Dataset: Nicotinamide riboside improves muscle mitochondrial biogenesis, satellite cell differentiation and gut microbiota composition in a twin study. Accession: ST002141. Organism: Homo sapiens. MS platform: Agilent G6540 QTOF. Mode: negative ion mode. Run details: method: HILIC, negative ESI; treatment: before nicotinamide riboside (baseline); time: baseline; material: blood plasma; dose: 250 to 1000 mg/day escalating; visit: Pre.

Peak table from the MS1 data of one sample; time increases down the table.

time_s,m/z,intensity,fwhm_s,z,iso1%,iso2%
287,412.992,1.0e3,17,-,-,-
287,598.997,9.7e2,9,-,-,-
287,370.997,9.4e2,9,-,-,-
287,336.989,9.4e2,12,-,-,-
287,534.995,9.0e2,19,-,-,-
287,418.994,1.3e3,18,-,-,-
287,226.996,8.9e2,9,-,-,-
288,578.869,1.1e3,10,-,-,-
288,422.999,1.0e3,8,-,-,-
288,576.995,9.4e2,12,-,-,-
288,511.002,9.2e2,8,-,-,-
288,414.996,9.0e2,10,-,-,-
288,524.995,1.0e3,19,-,-,-
288,264.993,1.0e3,5,-,-,-
288,322.998,9.4e2,6,-,-,-
289,531.001,9.9e2,12,-,-,-
289,442.893,9.1e2,10,-,-,-
289,420.996,8.9e2,4,-,-,-
290,358.995,1.4e3,11,-,-,-
290,522.996,1.1e3,12,-,-,-
290,424.993,9.3e2,12,-,-,-
290,374.991,1.2e3,12,-,-,-
290,537.003,1.0e3,10,-,-,-
290,450.996,9.9e2,5,-,-,-
290,262.994,9.1e2,10,-,-,-
290,472.997,9.1e2,15,-,-,-
291,318.985,1.0e3,11,-,-,-
291,306.919,9.0e2,10,-,-,-
292,508.995,9.5e2,15,-,-,-
292,340.992,1.0e3,10,-,-,-
292,360.988,9.1e2,15,-,-,-
292,504.996,9.0e2,15,-,-,-
292,502.999,8.9e2,12,-,-,-
292,538.998,8.8e2,13,-,-,-
293,368.988,9.9e2,4,-,-,-
293,438.992,9.7e2,7,-,-,-
293,436.994,9.3e2,15,-,-,-
293,454.992,9.1e2,9,-,-,-
293,390.996,8.8e2,2,-,-,-
293,350.989,1.0e3,5,-,-,-
293,456.990,9.8e2,13,-,-,-
293,280.989,9.5e2,4,-,-,-
293,468.996,9.4e2,16,-,-,-
293,532.999,9.2e2,6,-,-,-
294,458.996,1.0e3,13,-,-,-
294,550.994,9.4e2,13,-,-,-
295,468.988,8.9e2,7,-,-,-
295,487.002,9.8e2,12,-,-,-
295,613.000,9.2e2,13,-,-,-
295,536.992,9.2e2,6,-,-,-
296,324.992,1.4e3,53,-,-,-
296,422.995,9.7e2,6,-,-,-
297,338.996,1.1e3,3,-,-,-
297,420.998,1.0e3,9,-,-,-
297,545.004,9.6e2,7,-,-,-
298,256.989,1.0e3,20,-,-,-
298,538.993,8.8e2,40,-,-,-
298,314.992,1.0e3,16,-,-,-
298,526.992,9.0e2,22,-,-,-
299,795.003,8.9e2,13,-,-,-
300,444.989,1.2e3,22,-,-,-
300,382.997,1.1e3,25,-,-,-
300,318.985,1.0e3,3,-,-,-
300,306.998,9.4e2,7,-,-,-
300,296.992,9.0e2,7,-,-,-
300,455.002,1.3e3,9,-,-,-
300,697.002,1.2e3,9,-,-,-
300,450.994,1.1e3,12,-,-,-
300,406.997,1.1e3,6,-,-,-
300,566.998,1.0e3,20,-,-,-
300,544.992,1.0e3,7,-,-,-
300,516.997,1.0e3,24,-,-,-
300,593.001,9.0e2,17,-,-,-
301,304.995,1.1e3,16,-,-,-
301,540.994,9.9e2,9,-,-,-
301,581.003,9.3e2,10,-,-,-
301,412.991,9.3e2,10,-,-,-
301,378.995,9.1e2,17,-,-,-
301,340.999,1.2e3,11,-,-,-
301,372.998,1.2e3,10,-,-,-
301,291.007,1.2e3,6,-,-,-
301,423.002,1.0e3,13,-,-,-
301,470.994,1.0e3,24,-,-,-
301,604.997,1.0e3,37,-,-,-
301,262.993,1.0e3,8,-,-,-
301,632.998,9.9e2,35,-,-,-
301,476.993,9.9e2,40,-,-,-
301,466.993,9.7e2,21,-,-,-
301,656.998,9.5e2,14,-,-,-
301,565.000,9.5e2,17,-,-,-
301,602.998,9.2e2,25,-,-,-
301,362.990,9.2e2,7,-,-,-
301,585.001,9.0e2,9,-,-,-
302,344.985,1.3e3,24,-,-,-
302,336.989,1.3e3,9,-,-,-
302,368.994,1.3e3,9,-,-,-
302,563.000,1.2e3,15,-,-,-
302,438.997,1.1e3,18,-,-,-
302,490.998,1.1e3,20,-,-,-
302,534.996,1.0e3,7,1,40,-
302,468.996,1.0e3,6,-,-,-
302,576.992,1.0e3,7,-,-,-
302,500.998,9.9e2,8,-,-,-
302,638.998,9.7e2,20,-,-,-
302,569.002,9.4e2,24,-,-,-
302,659.001,9.3e2,52,-,-,-
302,286.992,9.1e2,18,-,-,-
302,428.999,8.9e2,9,-,-,-
303,394.987,1.2e3,20,-,-,-
303,496.997,1.1e3,23,-,-,-
303,434.995,1.1e3,20,-,-,-
303,368.989,1.1e3,10,-,-,-
303,424.993,1.1e3,12,-,-,-
303,402.995,9.9e2,9,-,-,-
303,502.994,9.7e2,11,-,-,-
303,729.000,9.3e2,12,-,-,-
303,380.991,9.0e2,12,-,-,-
303,550.992,8.9e2,4,-,-,-
303,458.991,1.1e3,13,-,-,-
303,594.990,1.0e3,4,-,-,-
303,609.003,8.9e2,12,-,-,-
303,474.992,8.9e2,17,-,-,-
304,386.990,1.0e3,26,-,-,-
304,631.000,1.1e3,32,-,-,-
305,444.986,8.9e2,5,-,-,-
306,338.994,1.1e3,6,-,-,-
306,522.992,1.0e3,6,-,-,-
307,530.995,9.5e2,10,-,-,-
307,588.992,9.5e2,12,-,-,-
308,132.868,9.7e2,18,-,-,-
309,587.006,1.2e3,12,-,-,-
309,451.000,1.1e3,7,-,-,-
309,426.990,1.1e3,28,-,-,-
309,521.001,9.4e2,7,-,-,-
310,454.999,1.3e3,16,-,-,-
310,423.001,1.3e3,7,-,-,-
310,416.993,9.9e2,4,-,-,-
310,544.994,9.0e2,7,-,-,-
311,406.994,1.3e3,29,-,-,-
311,304.990,1.2e3,17,-,-,-
311,452.998,1.1e3,10,-,-,-
311,340.996,1.1e3,4,-,-,-
311,102.957,1.1e3,6,-,-,-
311,502.999,9.3e2,4,-,-,-
311,250.994,1.2e3,18,-,-,-
311,484.996,1.2e3,37,-,-,-
311,596.998,1.1e3,13,-,-,-
311,584.995,1.0e3,30,-,-,-
311,486.993,1.0e3,8,-,-,-
311,330.988,9.5e2,8,-,-,-
311,448.999,9.2e2,8,-,-,-
311,510.999,8.9e2,20,-,-,-
312,490.995,1.2e3,25,-,-,-
312,300.994,1.2e3,10,-,-,-
312,550.996,1.1e3,6,-,-,-
312,594.986,1.1e3,28,-,-,-
312,212.994,1.1e3,24,-,-,-
312,468.993,9.7e2,4,-,-,-
312,622.999,9.3e2,32,-,-,-
312,465.001,1.2e3,31,-,-,-
312,408.997,1.2e3,6,-,-,-
312,418.997,1.2e3,8,-,-,-
312,646.998,9.8e2,20,-,-,-
312,412.993,9.4e2,9,-,-,-
312,316.991,9.0e2,7,-,-,-
312,865.008,8.8e2,11,-,-,-
313,585.004,1.0e3,12,-,-,-
313,694.992,1.0e3,7,-,-,-
313,502.994,1.0e3,26,-,-,-
314,504.999,1.2e3,24,-,-,-
314,314.988,1.1e3,3,-,-,-
314,438.994,1.1e3,19,-,-,-
314,240.992,1.1e3,19,-,-,-
314,414.995,1.0e3,48,-,-,-
314,542.994,9.0e2,12,-,-,-
314,280.984,1.3e3,15,-,-,-
314,356.992,1.3e3,11,-,-,-
314,330.980,1.2e3,5,-,-,-
314,553.000,1.0e3,23,-,-,-
314,283.000,1.0e3,6,-,-,-
314,402.994,9.3e2,10,-,-,-
314,524.994,8.9e2,8,-,-,-
314,461.002,8.9e2,10,-,-,-
315,562.999,1.3e3,15,-,-,-
315,274.994,1.2e3,29,-,-,-
315,444.981,1.2e3,10,-,-,-
315,669.008,1.1e3,10,-,-,-
315,519.002,1.1e3,10,-,-,-
315,362.991,1.0e3,7,-,-,-
315,384.029,9.6e2,2,-,-,-
315,492.995,9.5e2,31,-,-,-
315,664.997,9.2e2,21,-,-,-
315,302.989,9.1e2,23,-,-,-
315,643.001,9.0e2,20,-,-,-
315,298.997,8.9e2,6,-,-,-
315,580.994,8.8e2,16,-,-,-
315,376.990,1.4e3,57,-,-,-
315,440.996,1.4e3,23,-,-,-
315,354.992,1.2e3,23,-,-,-
315,534.996,1.2e3,28,-,-,-
315,334.988,1.2e3,13,-,-,-
315,592.999,9.8e2,30,-,-,-
315,761.004,9.8e2,30,-,-,-
315,516.994,9.7e2,10,-,-,-
315,479.000,9.3e2,9,-,-,-
315,614.997,9.3e2,9,-,-,-
316,340.999,1.3e3,6,-,-,-
316,482.996,1.2e3,33,-,-,-
316,582.998,1.0e3,21,-,-,-
316,352.992,9.6e2,7,-,-,-
316,603.000,9.5e2,10,-,-,-
316,181.061,9.3e2,15,-,-,-
316,675.004,9.1e2,12,-,-,-
316,448.996,8.9e2,10,-,-,-
317,390.998,1.4e3,35,-,-,-
317,540.996,1.4e3,16,-,-,-
317,180.988,1.3e3,33,-,-,-
317,338.990,1.2e3,6,-,-,-
317,558.995,1.1e3,50,-,-,-
317,498.997,1.1e3,9,-,-,-
317,332.996,1.0e3,23,-,-,-
317,564.997,9.5e2,12,-,-,-
317,446.999,9.5e2,12,-,-,-
317,606.999,9.3e2,18,-,-,-
317,396.995,9.2e2,29,-,-,-
317,747.001,9.0e2,17,-,-,-
317,550.998,1.1e3,17,-,-,-
317,514.998,1.1e3,23,-,-,-
317,304.996,1.1e3,8,-,-,-
317,176.998,1.0e3,20,-,-,-
317,384.994,1.0e3,4,-,-,-
317,616.999,9.4e2,21,-,-,-
317,618.995,9.3e2,9,-,-,-
317,707.005,9.1e2,17,-,-,-
318,468.999,1.2e3,3,-,-,-
318,458.993,1.1e3,24,-,-,-
318,667.002,1.1e3,17,-,-,-
318,524.997,1.0e3,17,-,-,-
318,338.997,1.0e3,10,-,-,-
318,673.000,9.1e2,12,-,-,-
318,662.999,9.0e2,20,-,-,-
318,343.045,8.9e2,18,-,-,-
318,577.001,8.8e2,6,-,-,-
318,426.988,1.4e3,16,-,-,-
318,500.997,1.3e3,37,-,-,-
318,351.000,1.1e3,4,-,-,-
318,290.997,1.1e3,7,-,-,-
318,510.991,9.9e2,7,-,-,-
318,298.994,9.7e2,22,-,-,-
318,428.995,9.7e2,13,-,-,-
319,388.995,1.1e3,28,-,-,-
319,296.997,1.1e3,19,-,-,-
319,579.001,9.5e2,10,-,-,-
319,466.999,9.1e2,30,-,-,-
320,440.999,1.2e3,5,-,-,-
320,254.990,1.2e3,21,-,-,-
320,462.998,1.2e3,24,-,-,-
320,149.046,1.2e3,13,-,-,-
320,168.990,1.1e3,26,-,-,-
320,404.996,1.1e3,4,-,-,-
320,384.999,1.0e3,15,-,-,-
320,532.994,1.0e3,19,-,-,-
320,689.001,8.8e2,6,-,-,-
320,430.993,1.3e3,35,-,-,-
320,300.991,1.2e3,6,-,-,-
320,612.999,1.1e3,52,-,-,-
320,346.994,1.1e3,33,-,-,-
320,736.996,9.4e2,27,-,-,-
320,360.994,8.9e2,29,-,-,-
320,735.002,8.8e2,34,-,-,-
320,87.009,8.8e2,5,-,-,-
321,130.993,1.3e3,23,-,-,-
321,192.990,1.1e3,15,-,-,-
321,312.989,1.0e3,19,-,-,-
321,398.997,1.0e3,17,-,-,-
321,536.998,1.0e3,27,-,-,-
321,661.004,9.7e2,15,-,-,-
321,206.991,9.5e2,7,-,-,-
321,209.003,9.4e2,15,-,-,-
321,544.991,9.4e2,5,-,-,-
321,218.033,8.9e2,16,-,-,-
321,626.999,8.9e2,17,-,-,-
322,268.988,1.4e3,14,-,-,-
322,472.999,1.4e3,36,-,-,-
322,508.993,1.2e3,32,-,-,-
322,306.996,1.2e3,13,-,-,-
322,118.993,1.1e3,21,-,-,-
322,474.993,1.1e3,14,-,-,-
322,512.998,1.0e3,13,-,-,-
322,644.986,1.0e3,11,-,-,-
322,362.987,9.7e2,6,-,-,-
322,218.988,1.4e3,19,-,-,-
322,340.998,1.3e3,12,-,-,-
322,554.999,1.3e3,23,-,-,-
322,322.993,1.0e3,3,-,-,-
322,606.995,9.6e2,9,-,-,-
322,530.997,9.6e2,14,-,-,-
322,654.998,9.6e2,23,-,-,-
322,526.999,9.6e2,9,-,-,-
322,280.990,9.4e2,6,-,-,-
322,420.999,9.3e2,32,-,-,-
322,671.000,9.0e2,55,-,-,-
322,596.998,9.0e2,12,-,-,-
322,642.995,8.9e2,14,-,-,-
323,529.003,1.1e3,4,-,-,-
323,412.997,9.9e2,4,-,-,-
323,252.990,9.6e2,15,-,-,-
323,812.998,9.2e2,14,-,-,-
323,637.005,9.1e2,10,-,-,-
323,418.992,1.2e3,21,-,-,-
323,356.997,1.2e3,8,-,-,-
323,436.994,1.2e3,29,-,-,-
323,518.993,1.2e3,37,-,-,-
323,342.989,1.0e3,31,-,-,-
323,416.995,1.0e3,18,-,-,-
323,478.995,9.2e2,20,-,-,-
324,295.053,1.2e3,17,-,-,-
324,544.979,1.0e3,8,-,-,-
324,677.001,9.7e2,32,-,-,-
324,204.993,9.6e2,12,-,-,-
324,480.993,9.4e2,15,-,-,-
324,648.999,9.2e2,46,-,-,-
324,240.992,9.1e2,8,-,-,-
324,334.993,9.1e2,12,-,-,-
324,750.996,9.1e2,9,-,-,-
325,242.052,1.4e3,15,-,-,-
325,423.001,1.3e3,13,-,-,-
325,373.003,1.3e3,9,-,-,-
325,314.991,1.1e3,22,-,-,-
325,323.000,1.1e3,6,-,-,-
325,520.998,9.9e2,23,-,-,-
325,291.002,9.6e2,7,-,-,-
325,304.992,9.2e2,22,-,-,-
325,284.996,9.2e2,9,-,-,-
325,499.001,9.1e2,18,-,-,-
325,102.957,8.8e2,12,-,-,-
325,94.995,1.4e3,6,-,-,-
325,386.993,1.3e3,23,-,-,-
325,629.001,9.6e2,15,-,-,-
325,608.997,9.6e2,9,-,-,-
325,733.001,9.3e2,36,-,-,-
325,649.002,8.9e2,22,-,-,-
326,505.001,1.1e3,9,-,-,-
326,468.994,1.1e3,9,-,-,-
326,599.001,1.1e3,28,-,-,-
326,452.996,1.0e3,15,-,-,-
326,506.997,1.0e3,19,-,-,-
326,330.995,9.8e2,4,-,-,-
326,679.004,9.7e2,18,-,-,-
326,546.998,9.4e2,48,-,-,-
326,107.035,8.9e2,17,-,-,-
326,374.992,1.3e3,21,-,-,-
326,486.995,1.1e3,17,-,-,-
326,454.995,1.0e3,4,-,-,-
326,647.002,1.0e3,8,-,-,-
326,577.000,1.0e3,4,-,-,-
326,402.995,1.0e3,9,-,-,-
327,615.002,1.3e3,12,-,-,-
327,440.995,1.2e3,59,-,-,-
327,262.993,1.1e3,28,-,-,-
327,566.995,1.0e3,20,-,-,-
327,587.008,9.1e2,7,-,-,-
328,354.994,1.0e3,10,-,-,-
328,622.995,1.0e3,14,-,-,-
328,729.010,9.1e2,3,-,-,-
328,526.993,8.8e2,19,-,-,-
328,400.996,1.1e3,24,-,-,-
328,362.993,1.1e3,7,-,-,-
328,548.996,9.9e2,9,-,-,-
329,430.995,9.3e2,4,-,-,-
329,624.999,9.0e2,7,-,-,-
329,435.000,8.8e2,14,-,-,-
330,474.992,1.1e3,13,-,-,-
330,406.989,9.5e2,4,-,-,-
330,338.993,9.4e2,8,-,-,-
331,564.999,1.1e3,60,-,-,-
331,461.003,9.1e2,10,-,-,-
331,191.994,1.3e3,4,-,-,-
331,350.993,1.3e3,28,-,-,-
331,436.988,9.5e2,7,-,-,-
331,286.992,9.2e2,7,-,-,-
331,274.997,9.0e2,4,-,-,-
332,618.998,1.0e3,11,-,-,-
332,404.997,9.9e2,4,-,-,-
332,554.996,9.7e2,12,-,-,-
333,454.998,1.1e3,10,-,-,-
333,396.993,9.4e2,16,-,-,-
333,348.992,9.1e2,7,-,-,-
333,426.994,9.8e2,7,-,-,-
333,274.991,9.2e2,6,-,-,-
334,318.987,9.2e2,8,-,-,-
334,368.987,8.9e2,7,-,-,-
335,344.982,1.0e3,4,-,-,-
336,504.997,1.0e3,17,-,-,-
337,490.992,8.9e2,7,-,-,-
338,384.937,1.4e3,4,-,-,-
339,296.996,1.0e3,12,-,-,-
339,488.997,9.0e2,23,-,-,-
339,394.988,1.0e3,6,-,-,-
339,298.995,9.8e2,36,-,-,-
